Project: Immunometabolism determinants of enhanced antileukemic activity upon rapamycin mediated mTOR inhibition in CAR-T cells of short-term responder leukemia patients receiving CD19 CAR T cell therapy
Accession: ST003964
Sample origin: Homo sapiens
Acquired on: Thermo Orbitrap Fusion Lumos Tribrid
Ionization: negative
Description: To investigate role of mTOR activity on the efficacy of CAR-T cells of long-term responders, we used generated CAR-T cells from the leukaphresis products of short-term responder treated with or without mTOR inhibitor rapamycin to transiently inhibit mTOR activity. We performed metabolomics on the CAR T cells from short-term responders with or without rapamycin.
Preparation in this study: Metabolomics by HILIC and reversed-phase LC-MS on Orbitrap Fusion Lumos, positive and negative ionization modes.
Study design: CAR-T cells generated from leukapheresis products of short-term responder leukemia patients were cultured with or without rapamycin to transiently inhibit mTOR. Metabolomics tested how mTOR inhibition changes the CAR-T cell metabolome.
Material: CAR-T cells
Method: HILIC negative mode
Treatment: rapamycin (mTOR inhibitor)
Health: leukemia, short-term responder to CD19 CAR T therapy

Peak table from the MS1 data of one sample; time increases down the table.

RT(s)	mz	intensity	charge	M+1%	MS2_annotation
64	297.1529	1.0e7	1	17
64	653.3019	2.0e6	1	34
64	501.4162	1.5e6	1	33
64	371.0659	1.2e6	1	28
64	535.1869	9.7e5	1	21
64	487.4005	6.3e5	1	23
65	239.0597	3.8e7	-	-
65	223.0284	2.6e7	-	-
65	112.9857	1.4e7	-	-	C2F3O2-
65	240.0595	5.1e6	1	8
65	473.3848	3.9e6	1	28	C27H53O6-
65	241.0566	3.8e6	-	-
65	224.0280	3.2e6	1	9
65	225.0253	2.4e6	-	-
65	395.3895	1.9e6	1	29
65	395.2440	1.2e6	1	26
65	596.5263	1.0e6	1	43
65	289.9989	7.5e5	-	-
65	536.5049	7.4e5	1	41
65	91.0302	6.9e5	-	-
65	445.3535	4.5e6	1	28
65	365.3425	3.7e6	1	27	C24H45O2-
65	367.3581	3.4e6	1	25
65	393.3740	2.5e6	1	29
66	339.3269	2.0e6	1	25
66	417.3222	3.4e8	1	25	C23H45O6-
66	400.3069	1.7e7	1	23
66	311.2957	3.7e6	1	22
66	403.3068	1.8e6	1	22
66	337.3113	1.1e6	1	22
66	104.3305	6.6e5	-	-
67	331.2643	2.2e6	1	25
67	309.2800	1.8e6	1	21
67	239.1289	1.6e6	1	12
67	307.2644	7.2e5	1	19
67	283.2641	1.8e8	1	20	C18H35O2-
67	389.2909	3.4e7	1	23
67	281.2487	1.4e7	1	20
67	641.5732	7.5e6	1	42
67	303.2330	5.3e6	1	21
67	305.2487	1.8e6	1	20
67	329.2488	1.8e6	1	22
67	269.2486	1.7e6	1	17
67	372.2755	1.3e6	1	21
67	195.1390	5.9e5	-	-
68	255.2329	9.1e7	1	18
68	613.5417	5.6e6	1	40	C37H73O6-
68	279.2331	2.5e6	1	21
68	327.2331	2.3e6	1	20
68	261.1343	1.1e6	1	15
68	253.2174	1.1e6	-	-
68	365.2673	8.5e5	1	25
68	241.2174	8.3e5	-	-
68	365.2463	7.5e5	1	22
68	301.2173	5.5e5	-	-
68	431.3013	9.2e6	1	25	C23H43O7-
68	393.2779	5.9e6	1	23
68	239.0926	3.1e6	1	11
68	227.2017	1.6e6	1	17
68	413.1975	1.3e6	1	28
68	195.1027	1.1e6	1	11
68	223.1340	1.0e6	1	16
68	251.0959	1.0e6	1	14
68	414.2867	9.8e5	1	23
68	669.1642	9.2e5	1	28
68	353.1524	9.2e5	1	23
68	526.2604	8.9e5	1	41
68	211.0976	7.6e5	-	-
68	337.2364	6.8e5	-	-
68	697.4692	6.3e5	1	45
69	287.9942	3.6e7	-	-
69	165.0409	4.6e6	1	4
69	653.3017	4.2e6	1	32
69	297.2435	4.1e6	1	20
69	285.9999	1.9e6	-	-
69	151.1129	1.5e6	1	11
69	277.1816	1.4e6	1	18
69	225.0620	1.3e6	-	-
69	417.3486	7.5e5	-	-
69	289.9923	6.8e5	-	-
69	652.3180	6.4e5	-	-
69	149.0096	6.1e5	-	-
69	669.4387	5.8e5	1	45
70	473.2179	9.5e6	1	29
70	446.1503	3.0e6	1	19
70	269.2122	2.6e6	1	15	C16H29O3-
70	241.1446	8.6e5	1	13
70	134.0472	6.4e5	-	-
70	138.0197	6.0e5	-	-
70	116.9286	2.2e7	-	-
70	158.9391	2.1e7	1	2
70	433.3169	8.8e6	1	24
70	182.9886	6.3e6	1	3	C3HF6O2-
70	299.2591	4.2e6	1	20
70	461.3485	3.1e6	1	26	C25H49O7-
70	117.9287	2.6e6	-	-
70	159.9393	2.3e6	1	11
70	172.9579	1.3e6	-	-
70	85.0044	1.2e6	-	-
70	114.9341	1.2e6	-	-
